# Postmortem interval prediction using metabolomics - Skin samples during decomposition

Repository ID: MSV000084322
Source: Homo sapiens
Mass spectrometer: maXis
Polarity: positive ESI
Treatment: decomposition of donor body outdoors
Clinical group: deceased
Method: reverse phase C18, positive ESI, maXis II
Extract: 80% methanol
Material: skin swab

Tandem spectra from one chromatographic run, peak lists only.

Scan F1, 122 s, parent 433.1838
Ion m/z | intensity
---: | ---:
147.065 | 10
164.084 | 8
221.088 | 8
223.095 | 13
233.024 | 18
233.077 | 100
234.085 | 22
235.089 | 11
261.115 | 9
264.109 | 8
265.071 | 8
331.097 | 9
331.128 | 8
339.126 | 10

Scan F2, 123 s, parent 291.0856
Ion m/z | intensity
---: | ---:
93.062 | 10
96.931 | 14
105.037 | 15
123.042 | 69
139.037 | 89
161.057 | 25
165.058 | 27
179.007 | 11
207.064 | 33
259.173 | 10
273.194 | 9
283.017 | 10
289.129 | 10
291.083 | 100

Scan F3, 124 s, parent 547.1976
Ion m/z | intensity
---: | ---:
187.061 | 2
188.022 | 2
233.079 | 13
234.071 | 2
235.044 | 2
303.043 | 1
323.062 | 1
337.047 | 9
337.101 | 100
338.105 | 20
339.107 | 4
360.121 | 1
365.136 | 2
367.145 | 2

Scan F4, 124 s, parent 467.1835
Ion m/z | intensity
---: | ---:
231.008 | 12
232.953 | 9
239.116 | 10
242.099 | 9
265.088 | 10
267.161 | 15
307.145 | 12
317.111 | 10
321.118 | 9
337.108 | 9
394.977 | 8
422.071 | 9
451.126 | 10
467.184 | 100

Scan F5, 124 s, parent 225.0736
Ion m/z | intensity
---: | ---:
99.044 | 5
108.085 | 10
168.113 | 5
169.127 | 5
173.986 | 6
181.069 | 7
189.091 | 7
190.083 | 5
199.058 | 7
205.095 | 6
209.134 | 7
223.088 | 5
223.124 | 5
225.073 | 100

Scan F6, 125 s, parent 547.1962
Ion m/z | intensity
---: | ---:
205.058 | 1
229.091 | 2
233.079 | 15
234.086 | 4
235.053 | 2
334.052 | 1
337.104 | 100
337.956 | 2
338.108 | 28
339.106 | 2
361.020 | 1
381.086 | 1
382.127 | 1
456.724 | 2

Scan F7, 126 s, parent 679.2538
Ion m/z | intensity
---: | ---:
163.082 | 1
233.041 | 1
244.105 | 2
259.069 | 1
297.118 | 2
337.004 | 2
337.109 | 54
337.157 | 1
338.111 | 8
365.055 | 4
365.137 | 100
366.065 | 2
366.140 | 24
367.132 | 5

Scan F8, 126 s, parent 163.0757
Ion m/z | intensity
---: | ---:
76.903 | 4
105.031 | 43
106.041 | 9
135.050 | 8
139.980 | 8
144.128 | 14
163.078 | 100

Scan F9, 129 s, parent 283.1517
Ion m/z | intensity
---: | ---:
159.074 | 8
181.132 | 10
201.174 | 8
209.172 | 8
238.170 | 8
243.053 | 9
248.245 | 8
249.157 | 8
252.011 | 11
265.253 | 8
266.259 | 11
267.172 | 8
281.108 | 14
283.152 | 100

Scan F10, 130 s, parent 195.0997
Ion m/z | intensity
---: | ---:
92.059 | 27
124.119 | 5
135.080 | 25
149.097 | 15
151.080 | 21
153.021 | 24
167.939 | 15
177.092 | 18
195.098 | 100

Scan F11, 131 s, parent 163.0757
Ion m/z | intensity
---: | ---:
100.111 | 14
105.017 | 12
105.038 | 18
122.025 | 10
129.033 | 18
135.072 | 12
161.061 | 13
163.079 | 100

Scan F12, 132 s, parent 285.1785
Ion m/z | intensity
---: | ---:
114.066 | 29
167.027 | 15
183.114 | 18
193.131 | 51
209.101 | 22
211.142 | 38
231.139 | 20
243.097 | 17
247.243 | 19
251.104 | 16
253.029 | 16
265.257 | 24
283.158 | 51
285.180 | 100

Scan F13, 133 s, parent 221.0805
Ion m/z | intensity
---: | ---:
97.031 | 6
102.987 | 5
176.068 | 5
178.109 | 5
179.079 | 6
186.123 | 4
194.145 | 4
197.015 | 3
197.046 | 5
203.118 | 4
205.065 | 5
205.090 | 4
221.081 | 100

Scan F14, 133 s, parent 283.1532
Ion m/z | intensity
---: | ---:
99.039 | 10
165.092 | 10
175.154 | 10
191.076 | 12
193.139 | 13
215.004 | 16
226.172 | 11
247.244 | 10
259.028 | 11
265.138 | 11
270.040 | 11
281.104 | 11
281.127 | 12
283.151 | 100

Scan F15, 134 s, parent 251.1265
Ion m/z | intensity
---: | ---:
127.010 | 7
157.067 | 6
169.059 | 5
176.112 | 6
195.100 | 6
197.075 | 6
202.100 | 5
214.067 | 5
223.026 | 4
223.124 | 8
235.144 | 9
236.987 | 4
249.051 | 7
251.125 | 100

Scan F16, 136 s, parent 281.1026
Ion m/z | intensity
---: | ---:
123.038 | 53
170.052 | 55
178.064 | 58
181.086 | 73
184.066 | 54
185.079 | 100
191.072 | 75
191.177 | 73
200.993 | 56
205.015 | 75
221.070 | 63
261.026 | 54
263.081 | 60
263.231 | 57

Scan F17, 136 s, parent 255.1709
Ion m/z | intensity
---: | ---:
107.088 | 17
137.064 | 20
141.086 | 17
163.069 | 11
165.079 | 13
191.144 | 24
219.128 | 17
219.147 | 30
237.124 | 16
237.156 | 17
238.144 | 17
238.161 | 14
239.091 | 14
255.171 | 100

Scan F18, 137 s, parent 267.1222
Ion m/z | intensity
---: | ---:
81.071 | 10
115.112 | 7
159.083 | 7
185.097 | 7
205.091 | 8
223.090 | 7
224.127 | 10
231.094 | 9
248.142 | 9
249.123 | 12
250.164 | 9
251.125 | 9
265.147 | 8
267.118 | 100

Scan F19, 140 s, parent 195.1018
Ion m/z | intensity
---: | ---:
105.069 | 17
107.050 | 17
122.086 | 19
141.039 | 12
149.072 | 16
163.062 | 26
167.072 | 17
180.078 | 14
195.105 | 100

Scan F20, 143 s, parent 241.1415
Ion m/z | intensity
---: | ---:
91.051 | 7
107.050 | 9
126.039 | 8
141.084 | 7
163.084 | 12
164.080 | 14
165.053 | 6
173.112 | 7
194.054 | 7
207.058 | 7
224.083 | 6
225.079 | 6
225.121 | 7
241.142 | 100

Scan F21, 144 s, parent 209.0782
Ion m/z | intensity
---: | ---:
91.058 | 1
105.027 | 1
108.046 | 1
120.085 | 1
149.063 | 5
163.072 | 1
175.074 | 1
181.045 | 1
190.061 | 2
190.079 | 2
191.074 | 1
191.114 | 1
199.233 | 1
209.078 | 100

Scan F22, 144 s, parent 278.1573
Ion m/z | intensity
---: | ---:
92.054 | 47
94.066 | 33
122.075 | 28
124.081 | 58
156.014 | 46
186.038 | 28
199.095 | 34
204.047 | 100
206.097 | 25
243.132 | 43
245.089 | 30
259.173 | 26
262.115 | 27
276.163 | 34

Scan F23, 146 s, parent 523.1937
Ion m/z | intensity
---: | ---:
100.048 | 7
247.043 | 5
257.051 | 5
261.105 | 8
265.073 | 7
281.113 | 5
282.134 | 6
283.117 | 16
283.151 | 27
299.138 | 6
335.136 | 5
337.104 | 100
338.086 | 17
368.931 | 6

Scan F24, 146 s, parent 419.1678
Ion m/z | intensity
---: | ---:
105.037 | 8
166.065 | 8
177.053 | 10
182.047 | 8
207.090 | 9
209.084 | 13
233.009 | 11
233.051 | 11
233.079 | 100
234.082 | 13
269.012 | 8
357.104 | 7
383.157 | 10
417.181 | 9

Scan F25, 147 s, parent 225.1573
Ion m/z | intensity
---: | ---:
125.060 | 12
139.104 | 12
147.118 | 14
167.109 | 15
169.035 | 15
179.001 | 18
181.082 | 18
207.031 | 19
207.086 | 11
207.106 | 22
208.155 | 16
209.059 | 14
209.149 | 17
225.156 | 100

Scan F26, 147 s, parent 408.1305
Ion m/z | intensity
---: | ---:
99.043 | 41
106.019 | 30
124.047 | 32
127.016 | 33
131.083 | 27
190.060 | 31
209.086 | 36
233.086 | 46
250.073 | 78
268.074 | 100
271.073 | 33
282.004 | 32
339.218 | 29
349.181 | 63

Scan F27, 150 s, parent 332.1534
Ion m/z | intensity
---: | ---:
105.036 | 34
139.076 | 18
149.060 | 100
150.059 | 22
163.077 | 26
175.083 | 24
181.056 | 23
223.136 | 25
259.101 | 23
270.123 | 31
313.142 | 24
315.053 | 45
315.100 | 37
332.150 | 23

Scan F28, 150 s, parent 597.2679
Ion m/z | intensity
---: | ---:
186.049 | 6
253.142 | 8
265.129 | 7
265.149 | 8
281.135 | 37
282.099 | 5
282.133 | 11
283.071 | 7
283.151 | 100
284.153 | 15
337.105 | 78
338.104 | 12
365.139 | 6
405.029 | 5

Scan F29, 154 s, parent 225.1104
Ion m/z | intensity
---: | ---:
99.048 | 4
119.087 | 4
123.077 | 4
139.035 | 3
143.077 | 3
167.093 | 4
179.038 | 4
181.054 | 4
181.088 | 4
182.049 | 4
204.086 | 5
207.134 | 10
209.143 | 4
225.112 | 100

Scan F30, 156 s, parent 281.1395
Ion m/z | intensity
---: | ---:
89.063 | 23
105.026 | 23
123.054 | 24
129.100 | 22
155.980 | 25
207.105 | 23
215.023 | 22
223.140 | 24
247.176 | 28
247.250 | 23
263.122 | 20
264.058 | 24
265.146 | 100
265.253 | 57

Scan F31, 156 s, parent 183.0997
Ion m/z | intensity
---: | ---:
119.080 | 21
123.059 | 24
125.054 | 22
137.063 | 12
138.096 | 14
147.038 | 17
153.046 | 21
159.970 | 17
164.086 | 22
165.061 | 16
165.094 | 80
168.042 | 12
173.049 | 21
183.097 | 100

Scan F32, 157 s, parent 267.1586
Ion m/z | intensity
---: | ---:
125.063 | 7
129.015 | 8
191.089 | 7
213.118 | 7
221.160 | 10
231.128 | 9
231.152 | 9
248.129 | 9
248.166 | 14
249.107 | 16
249.147 | 13
250.117 | 9
265.144 | 9
267.155 | 100

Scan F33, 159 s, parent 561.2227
Ion m/z | intensity
---: | ---:
195.036 | 3
213.041 | 21
231.054 | 16
232.065 | 4
233.088 | 4
249.064 | 25
250.084 | 4
321.139 | 4
337.112 | 13
387.131 | 100
388.131 | 20
389.148 | 5
404.150 | 4
405.156 | 7

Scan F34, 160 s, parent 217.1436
Ion m/z | intensity
---: | ---:
95.082 | 5
97.102 | 9
98.105 | 7
105.026 | 8
106.041 | 7
125.093 | 11
157.088 | 5
165.095 | 7
171.106 | 7
178.989 | 5
199.102 | 5
200.133 | 8
215.012 | 9
217.146 | 100

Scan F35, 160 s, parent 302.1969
Ion m/z | intensity
---: | ---:
89.024 | 29
125.102 | 26
183.102 | 22
196.141 | 25
213.060 | 25
256.190 | 100
265.177 | 30
279.077 | 41
279.152 | 25
283.095 | 42
286.096 | 30
286.136 | 24
286.178 | 46
300.190 | 27

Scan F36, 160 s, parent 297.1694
Ion m/z | intensity
---: | ---:
99.033 | 48
117.050 | 57
137.113 | 50
153.096 | 52
165.101 | 58
172.123 | 52
173.129 | 50
183.089 | 100
237.104 | 56
279.132 | 65
279.154 | 66
295.102 | 73
295.129 | 66
295.164 | 92

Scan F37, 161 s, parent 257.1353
Ion m/z | intensity
---: | ---:
95.088 | 21
116.109 | 17
117.055 | 26
119.089 | 20
123.063 | 17
163.077 | 30
165.093 | 18
178.999 | 21
193.119 | 18
206.980 | 16
215.028 | 18
233.048 | 36
238.155 | 25
257.136 | 100

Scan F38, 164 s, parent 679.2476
Ion m/z | intensity
---: | ---:
336.167 | 2
337.104 | 56
338.106 | 14
339.110 | 3
339.139 | 2
365.052 | 4
365.135 | 100
366.034 | 2
366.140 | 22
367.028 | 2
367.138 | 7
367.193 | 2
519.158 | 2
677.215 | 2

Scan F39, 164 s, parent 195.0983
Ion m/z | intensity
---: | ---:
109.062 | 15
135.085 | 34
159.112 | 23
163.076 | 20
169.119 | 18
177.063 | 28
177.123 | 15
179.043 | 11
179.062 | 20
179.095 | 15
179.116 | 16
195.097 | 100

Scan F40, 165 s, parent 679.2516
Ion m/z | intensity
---: | ---:
323.134 | 2
336.120 | 2
337.102 | 74
338.101 | 8
339.110 | 2
339.177 | 2
349.052 | 2
364.205 | 2
365.038 | 5
365.136 | 100
366.140 | 28
367.145 | 3
367.171 | 4
369.159 | 4

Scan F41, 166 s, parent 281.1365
Ion m/z | intensity
---: | ---:
99.119 | 2
139.039 | 4
153.063 | 2
165.087 | 3
177.143 | 2
189.052 | 3
192.033 | 2
195.060 | 2
195.110 | 2
195.180 | 3
263.170 | 3
265.146 | 8
279.096 | 2
281.137 | 100

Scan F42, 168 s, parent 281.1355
Ion m/z | intensity
---: | ---:
85.098 | 6
99.045 | 9
123.040 | 15
125.099 | 12
165.095 | 7
167.106 | 8
167.131 | 7
183.105 | 11
220.984 | 8
223.101 | 10
265.139 | 18
265.185 | 7
279.155 | 9
281.139 | 100

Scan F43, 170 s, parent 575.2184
Ion m/z | intensity
---: | ---:
250.114 | 4
261.105 | 11
265.104 | 5
267.116 | 3
293.140 | 4
307.153 | 8
337.106 | 39
338.081 | 4
338.108 | 8
365.138 | 44
366.141 | 13
367.151 | 4
443.167 | 4
575.210 | 100

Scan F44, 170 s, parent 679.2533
Ion m/z | intensity
---: | ---:
249.102 | 2
335.157 | 3
337.042 | 4
337.107 | 63
338.110 | 10
339.076 | 2
341.140 | 2
363.196 | 3
365.058 | 7
365.134 | 100
366.141 | 25
367.142 | 4
424.204 | 2
675.167 | 2

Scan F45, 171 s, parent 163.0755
Ion m/z | intensity
---: | ---:
102.063 | 16
105.035 | 37
106.032 | 9
138.954 | 8
145.050 | 11
158.036 | 11
163.072 | 100

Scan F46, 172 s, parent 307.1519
Ion m/z | intensity
---: | ---:
105.027 | 6
146.041 | 6
164.067 | 6
182.073 | 7
226.040 | 5
231.160 | 6
249.113 | 5
272.154 | 6
283.060 | 6
287.121 | 6
289.149 | 8
305.100 | 6
305.129 | 6
307.149 | 100

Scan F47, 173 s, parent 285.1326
Ion m/z | intensity
---: | ---:
111.081 | 4
148.113 | 4
158.052 | 3
185.116 | 5
188.116 | 3
191.102 | 3
226.123 | 3
249.186 | 3
257.066 | 3
265.248 | 9
267.160 | 4
283.153 | 17
283.197 | 6
285.131 | 100

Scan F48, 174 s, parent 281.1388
Ion m/z | intensity
---: | ---:
103.017 | 42
123.042 | 54
123.085 | 41
163.079 | 50
263.115 | 45
263.170 | 85
264.154 | 47
265.125 | 59
265.151 | 100
265.255 | 54
279.092 | 43
279.152 | 43
279.183 | 45
279.208 | 61

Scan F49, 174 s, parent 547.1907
Ion m/z | intensity
---: | ---:
172.088 | 7
227.047 | 7
233.074 | 9
267.164 | 16
285.127 | 9
305.139 | 7
307.120 | 15
307.166 | 9
335.158 | 8
337.104 | 100
338.097 | 14
545.227 | 10
545.276 | 9
547.185 | 7

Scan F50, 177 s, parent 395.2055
Ion m/z | intensity
---: | ---:
95.050 | 6
167.103 | 7
177.092 | 13
179.069 | 6
185.116 | 58
211.142 | 10
233.036 | 11
233.078 | 100
234.093 | 17
247.073 | 6
318.186 | 7
377.157 | 6
379.099 | 7
393.197 | 18

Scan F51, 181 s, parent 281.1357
Ion m/z | intensity
---: | ---:
101.063 | 23
147.073 | 20
171.135 | 18
182.082 | 18
183.103 | 26
189.110 | 17
191.034 | 16
241.166 | 16
250.150 | 16
260.060 | 15
263.130 | 38
279.101 | 19
279.134 | 17
281.133 | 100

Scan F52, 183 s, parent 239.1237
Ion m/z | intensity
---: | ---:
83.084 | 12
99.048 | 15
105.028 | 15
109.098 | 12
129.055 | 13
129.097 | 16
161.017 | 12
163.076 | 100
165.084 | 13
191.067 | 13
199.118 | 12
203.143 | 14
220.077 | 12
221.109 | 17

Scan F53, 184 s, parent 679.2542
Ion m/z | intensity
---: | ---:
133.087 | 6
269.069 | 3
335.141 | 2
337.106 | 52
338.111 | 6
339.134 | 3
341.164 | 3
363.149 | 3
363.178 | 3
365.064 | 8
365.137 | 100
366.142 | 17
367.175 | 4
431.074 | 2

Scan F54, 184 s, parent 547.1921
Ion m/z | intensity
---: | ---:
167.075 | 5
223.024 | 5
233.077 | 27
247.092 | 4
267.159 | 5
291.116 | 5
305.141 | 4
307.084 | 6
307.158 | 22
337.006 | 5
337.102 | 100
338.106 | 21
363.104 | 5
545.224 | 8

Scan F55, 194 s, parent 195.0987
Ion m/z | intensity
---: | ---:
93.057 | 9
95.088 | 6
132.087 | 9
149.085 | 5
149.096 | 7
161.141 | 2
163.036 | 8
167.090 | 8
177.130 | 7
193.076 | 9
195.099 | 100

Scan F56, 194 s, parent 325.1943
Ion m/z | intensity
---: | ---:
115.083 | 7
162.131 | 7
167.073 | 11
195.102 | 6
199.100 | 8
219.190 | 8
257.048 | 6
264.200 | 8
301.010 | 7
307.126 | 6
323.134 | 19
323.184 | 18
323.236 | 7
325.194 | 100

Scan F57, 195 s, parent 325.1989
Ion m/z | intensity
---: | ---:
123.082 | 6
143.107 | 7
145.085 | 5
167.136 | 6
181.049 | 8
230.047 | 5
230.067 | 11
267.115 | 5
268.066 | 5
291.183 | 6
307.158 | 6
323.149 | 11
323.196 | 7
325.195 | 100

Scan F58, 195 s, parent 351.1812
Ion m/z | intensity
---: | ---:
149.057 | 15
197.016 | 10
204.140 | 16
205.092 | 9
221.009 | 9
230.074 | 12
231.054 | 12
247.088 | 11
291.119 | 12
331.209 | 13
335.191 | 9
349.163 | 34
349.201 | 27
351.180 | 100

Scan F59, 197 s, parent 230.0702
Ion m/z | intensity
---: | ---:
105.033 | 97
106.036 | 12
145.011 | 11
149.062 | 25
150.061 | 25
160.990 | 39
163.032 | 14
179.000 | 39
197.015 | 50
207.053 | 29
212.102 | 49
215.021 | 84
225.060 | 10
230.068 | 100

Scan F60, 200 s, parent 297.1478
Ion m/z | intensity
---: | ---:
99.078 | 100
105.029 | 57
127.078 | 73
139.081 | 93
199.065 | 82
211.076 | 80
223.074 | 69
237.071 | 80
237.095 | 98
279.146 | 98
279.202 | 67
295.096 | 88
295.142 | 74
295.179 | 62

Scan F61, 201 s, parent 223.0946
Ion m/z | intensity
---: | ---:
91.049 | 12
97.107 | 10
109.108 | 9
125.058 | 12
177.130 | 9
183.097 | 14
187.113 | 18
191.063 | 7
197.112 | 9
201.058 | 7
204.140 | 10
207.141 | 18
219.076 | 9
223.091 | 100

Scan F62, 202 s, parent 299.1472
Ion m/z | intensity
---: | ---:
99.033 | 42
101.037 | 57
108.056 | 45
145.087 | 42
169.124 | 45
191.111 | 45
201.092 | 54
209.052 | 43
209.108 | 48
227.127 | 100
229.083 | 59
280.207 | 44
281.242 | 48
283.148 | 87

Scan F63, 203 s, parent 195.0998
Ion m/z | intensity
---: | ---:
100.046 | 14
145.019 | 12
163.086 | 5
169.119 | 11
177.162 | 7
195.097 | 100

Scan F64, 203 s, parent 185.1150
Ion m/z | intensity
---: | ---:
115.040 | 6
139.079 | 7
139.112 | 6
143.083 | 4
145.109 | 5
154.067 | 4
158.144 | 7
158.174 | 5
163.123 | 4
167.092 | 7
167.111 | 5
179.970 | 8
181.121 | 6
185.112 | 100

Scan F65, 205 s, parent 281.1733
Ion m/z | intensity
---: | ---:
105.035 | 23
107.084 | 21
131.093 | 24
135.121 | 20
177.153 | 20
211.062 | 25
221.058 | 22
223.102 | 20
234.142 | 19
243.170 | 29
264.175 | 23
265.134 | 26
279.157 | 42
281.172 | 100

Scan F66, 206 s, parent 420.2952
Ion m/z | intensity
---: | ---:
105.002 | 8
105.034 | 8
166.057 | 8
173.118 | 12
190.058 | 7
211.062 | 8
233.056 | 10
233.080 | 10
249.146 | 10
272.137 | 8
288.185 | 11
402.290 | 16
418.229 | 8
420.296 | 100

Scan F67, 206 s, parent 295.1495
Ion m/z | intensity
---: | ---:
93.067 | 12
166.054 | 12
167.034 | 12
167.154 | 23
179.004 | 13
182.083 | 100
183.140 | 12
191.105 | 15
201.035 | 12
215.028 | 12
277.182 | 13
293.120 | 24
293.170 | 15
295.147 | 90

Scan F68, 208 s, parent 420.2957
Ion m/z | intensity
---: | ---:
95.015 | 8
145.055 | 9
172.133 | 8
173.118 | 9
180.992 | 9
229.129 | 13
229.150 | 14
235.096 | 12
249.043 | 8
249.133 | 11
249.148 | 14
281.156 | 9
418.204 | 10
420.290 | 100

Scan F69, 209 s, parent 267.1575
Ion m/z | intensity
---: | ---:
99.045 | 5
101.060 | 5
137.096 | 4
171.112 | 5
205.200 | 4
221.100 | 5
222.089 | 5
231.092 | 5
231.142 | 4
233.092 | 4
243.037 | 4
249.150 | 9
251.137 | 5
267.156 | 100

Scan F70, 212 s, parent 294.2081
Ion m/z | intensity
---: | ---:
99.061 | 22
105.073 | 43
106.069 | 17
130.128 | 16
151.106 | 17
188.155 | 17
198.019 | 17
225.189 | 17
234.177 | 100
235.188 | 22
259.123 | 21
259.160 | 23
270.055 | 19
276.192 | 84

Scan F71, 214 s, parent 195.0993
Ion m/z | intensity
---: | ---:
93.074 | 75
119.085 | 90
135.120 | 72
137.099 | 100
162.054 | 84
177.133 | 91

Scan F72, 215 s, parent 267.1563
Ion m/z | intensity
---: | ---:
120.088 | 5
123.038 | 11
152.057 | 6
157.047 | 8
162.132 | 5
176.047 | 7
187.094 | 5
188.076 | 5
245.050 | 5
249.116 | 5
250.148 | 5
265.143 | 14
265.179 | 5
267.155 | 100

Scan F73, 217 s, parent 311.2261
Ion m/z | intensity
---: | ---:
99.047 | 31
137.093 | 20
153.059 | 19
159.067 | 21
165.124 | 23
169.085 | 22
257.157 | 23
275.198 | 20
277.161 | 25
293.154 | 25
293.214 | 53
294.204 | 23
295.189 | 20
309.162 | 100

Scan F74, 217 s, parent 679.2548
Ion m/z | intensity
---: | ---:
181.038 | 3
335.190 | 3
336.997 | 3
337.037 | 4
337.105 | 62
338.111 | 13
343.106 | 3
363.224 | 3
365.057 | 4
365.135 | 100
366.138 | 20
366.193 | 3
367.141 | 3
367.208 | 4

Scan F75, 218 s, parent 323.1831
Ion m/z | intensity
---: | ---:
85.033 | 24
127.002 | 18
162.075 | 19
237.082 | 20
249.143 | 28
260.203 | 19
265.109 | 38
305.174 | 22
305.203 | 18
305.231 | 20
307.154 | 28
307.192 | 37
321.126 | 33
321.171 | 100

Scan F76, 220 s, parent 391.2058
Ion m/z | intensity
---: | ---:
137.067 | 9
161.092 | 9
171.045 | 11
183.105 | 8
191.107 | 9
206.068 | 18
227.125 | 9
245.154 | 9
251.125 | 20
287.077 | 10
329.222 | 8
375.232 | 9
389.179 | 31
389.253 | 100

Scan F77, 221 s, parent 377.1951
Ion m/z | intensity
---: | ---:
167.056 | 20
172.124 | 20
172.174 | 22
201.081 | 28
217.102 | 29
229.140 | 20
233.117 | 22
245.122 | 24
255.142 | 45
263.126 | 23
318.221 | 20
359.209 | 75
375.175 | 56
377.197 | 100

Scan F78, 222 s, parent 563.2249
Ion m/z | intensity
---: | ---:
195.144 | 12
233.083 | 11
243.067 | 10
249.113 | 40
337.105 | 100
338.111 | 26
339.122 | 11
340.118 | 16
355.152 | 10
365.120 | 14
365.148 | 22
476.240 | 10
561.258 | 12
561.316 | 9

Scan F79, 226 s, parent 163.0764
Ion m/z | intensity
---: | ---:
105.034 | 52
163.077 | 100

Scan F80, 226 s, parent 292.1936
Ion m/z | intensity
---: | ---:
103.059 | 46
105.072 | 100
133.106 | 80
177.130 | 80
206.142 | 50
207.109 | 59
232.158 | 75
247.145 | 45
257.108 | 46
259.095 | 48
271.083 | 59
274.189 | 65
289.097 | 45
290.206 | 67

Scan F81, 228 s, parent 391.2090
Ion m/z | intensity
---: | ---:
142.080 | 18
171.084 | 16
173.106 | 13
184.115 | 14
223.060 | 16
229.079 | 13
233.077 | 15
245.140 | 19
349.241 | 14
357.231 | 14
389.156 | 21
389.191 | 50
389.246 | 17
391.211 | 100

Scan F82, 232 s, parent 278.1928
Ion m/z | intensity
---: | ---:
171.090 | 93
173.076 | 67
173.137 | 66
174.091 | 71
186.136 | 100
188.143 | 66
192.147 | 66
233.154 | 95
234.115 | 95
236.133 | 66
250.154 | 72
250.248 | 68
262.013 | 71
273.333 | 66

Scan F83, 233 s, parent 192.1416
Ion m/z | intensity
---: | ---:
91.048 | 26
149.051 | 24
161.069 | 19
174.087 | 25
175.093 | 34
175.155 | 18
192.138 | 100

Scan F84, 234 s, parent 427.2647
Ion m/z | intensity
---: | ---:
99.044 | 5
113.076 | 6
155.974 | 5
223.135 | 6
235.117 | 7
237.075 | 5
255.128 | 6
267.148 | 7
328.221 | 5
336.227 | 6
409.250 | 9
410.264 | 5
425.213 | 35
427.267 | 100

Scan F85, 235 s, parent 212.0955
Ion m/z | intensity
---: | ---:
95.046 | 5
99.045 | 6
101.062 | 5
105.036 | 43
107.035 | 5
109.105 | 6
129.028 | 5
135.109 | 5
149.016 | 6
149.060 | 100
150.069 | 9
175.108 | 5
193.133 | 9
195.135 | 9

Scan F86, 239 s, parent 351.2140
Ion m/z | intensity
---: | ---:
101.051 | 3
119.084 | 5
172.130 | 4
175.077 | 3
186.141 | 3
241.201 | 3
259.208 | 4
305.171 | 3
309.191 | 4
310.091 | 3
331.187 | 6
349.121 | 5
349.199 | 31
351.212 | 100

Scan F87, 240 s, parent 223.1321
Ion m/z | intensity
---: | ---:
95.080 | 15
125.100 | 21
130.986 | 17
134.085 | 18
143.105 | 100
144.092 | 16
145.100 | 19
149.060 | 16
165.128 | 17
166.129 | 25
188.145 | 20
206.159 | 17
215.114 | 16
223.133 | 69

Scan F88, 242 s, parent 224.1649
Ion m/z | intensity
---: | ---:
108.079 | 9
125.087 | 20
125.103 | 13
134.098 | 16
136.063 | 12
143.045 | 9
143.107 | 42
182.049 | 11
195.133 | 13
206.104 | 9
206.161 | 11
207.126 | 9
207.145 | 12
224.168 | 100

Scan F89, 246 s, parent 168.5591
Ion m/z | intensity
---: | ---:
105.035 | 100
106.030 | 24
109.106 | 13
110.062 | 17
126.041 | 19
130.967 | 15
133.016 | 10
134.109 | 19
160.059 | 20

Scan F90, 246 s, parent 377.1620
Ion m/z | intensity
---: | ---:
105.033 | 5
160.990 | 15
179.001 | 12
197.013 | 12
197.080 | 4
215.018 | 10
258.100 | 100
259.104 | 7
260.097 | 5
277.070 | 9
295.085 | 19
296.085 | 5
313.100 | 10
375.179 | 3

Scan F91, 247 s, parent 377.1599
Ion m/z | intensity
---: | ---:
149.058 | 27
160.989 | 18
175.094 | 21
189.104 | 11
196.994 | 11
197.015 | 16
206.088 | 14
215.020 | 22
258.099 | 100
277.075 | 17
295.080 | 24
313.090 | 34
375.173 | 27
375.223 | 12
